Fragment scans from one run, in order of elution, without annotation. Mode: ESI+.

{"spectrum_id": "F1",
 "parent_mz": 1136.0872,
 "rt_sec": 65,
 "mz": [215.058,215.089,215.144,216.063,216.096,217.095,749.614,833.192,848.480,853.863,943.992,945.007,987.494],
 "intensity": [5,100,7,5,6,4,5,3,5,5,28,13,4]}

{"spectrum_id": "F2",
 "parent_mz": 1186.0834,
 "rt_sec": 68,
 "mz": [238.105,265.080,266.080,267.064,838.701,915.591,943.993,944.995,947.932],
 "intensity": [4,100,10,4,4,5,14,7,4]}

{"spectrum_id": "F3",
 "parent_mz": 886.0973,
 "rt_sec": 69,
 "mz": [124.963,149.036,207.051,265.075,266.078,287.059,540.020,644.011,645.023,725.968,814.880],
 "intensity": [5,16,6,100,9,5,6,31,5,6,5]}

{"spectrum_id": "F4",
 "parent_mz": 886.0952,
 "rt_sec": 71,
 "mz": [135.008,139.045,144.106,149.033,251.035,265.079,266.086,267.085,520.094,548.418,597.124,644.011,653.312,674.920],
 "intensity": [7,6,6,24,6,100,9,5,6,6,8,31,6,6]}

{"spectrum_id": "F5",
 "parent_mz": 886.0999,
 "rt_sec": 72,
 "mz": [149.038,234.071,265.079,520.883,604.489,633.915,644.013,665.041,668.146,676.494,708.730,762.191],
 "intensity": [26,6,100,6,6,6,21,6,5,6,6,6]}

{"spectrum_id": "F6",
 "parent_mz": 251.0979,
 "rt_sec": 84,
 "mz": [103.058,110.035,128.011,136.073,136.949,149.072,170.959,174.010,174.986,185.024,186.937,196.076,198.928,199.938,216.938,234.950,235.956,248.823],
 "intensity": [5,4,4,5,4,4,5,4,5,5,4,5,14,4,10,100,5,4]}

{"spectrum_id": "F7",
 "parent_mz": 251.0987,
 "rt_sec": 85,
 "mz": [110.073,120.023,137.049,150.969,164.929,165.013,174.987,176.905,193.885,198.932,199.917,205.092,216.909,216.945,217.931,234.951,235.008,235.951],
 "intensity": [6,5,18,5,6,6,9,5,6,38,9,7,6,16,5,100,6,13]}

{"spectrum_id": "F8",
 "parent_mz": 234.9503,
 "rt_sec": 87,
 "mz": [91.059,92.031,95.064,103.057,110.074,120.084,132.045,132.907,168.971,171.079,174.985,180.920,182.035,198.930,200.927,203.931,216.947,234.951],
 "intensity": [14,8,7,15,8,11,8,9,8,7,17,13,8,15,7,7,8,100]}

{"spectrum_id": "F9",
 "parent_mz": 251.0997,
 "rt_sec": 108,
 "mz": [78.052,129.013,129.075,135.913,140.917,143.003,148.116,168.922,173.932,192.972,198.928,216.053,216.945,228.993,234.904,234.951,235.946,248.942],
 "intensity": [6,6,6,6,7,7,6,6,6,7,30,6,22,13,6,100,7,15]}

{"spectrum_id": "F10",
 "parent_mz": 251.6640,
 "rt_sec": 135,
 "mz": [108.051,111.094,130.048,134.065,145.062,151.066,174.032,184.962,191.068,193.103,198.932,204.067,205.021,205.120,216.932,216.974,234.951,238.984],
 "intensity": [6,7,8,7,6,6,6,7,7,9,12,6,6,6,9,7,100,6]}

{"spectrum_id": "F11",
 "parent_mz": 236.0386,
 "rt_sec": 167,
 "mz": [134.064,136.077,144.048,146.062,162.057,163.059,164.070,165.077,184.006,200.007,202.019,208.066,210.044,218.016,220.028,223.027,228.055,233.988],
 "intensity": [9,5,10,6,100,12,15,4,6,3,13,7,3,5,8,3,3,7]}

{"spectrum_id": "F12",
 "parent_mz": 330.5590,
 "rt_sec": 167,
 "mz": [134.060,162.057,163.059,164.073,202.017,208.060,209.063,220.027,236.024,238.037,246.006,254.033,256.049,264.018,282.028,283.033,300.038,301.043],
 "intensity": [4,100,8,6,7,35,4,7,6,12,11,14,17,12,56,6,26,4]}

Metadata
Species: Mus musculus
MS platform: maXis 4G
Extract: methanol-water (7:3)
Material: feces
Treatment: PLT bile acid gavage
Data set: Bile acids gavage experiment
Keywords: bile acids, mice
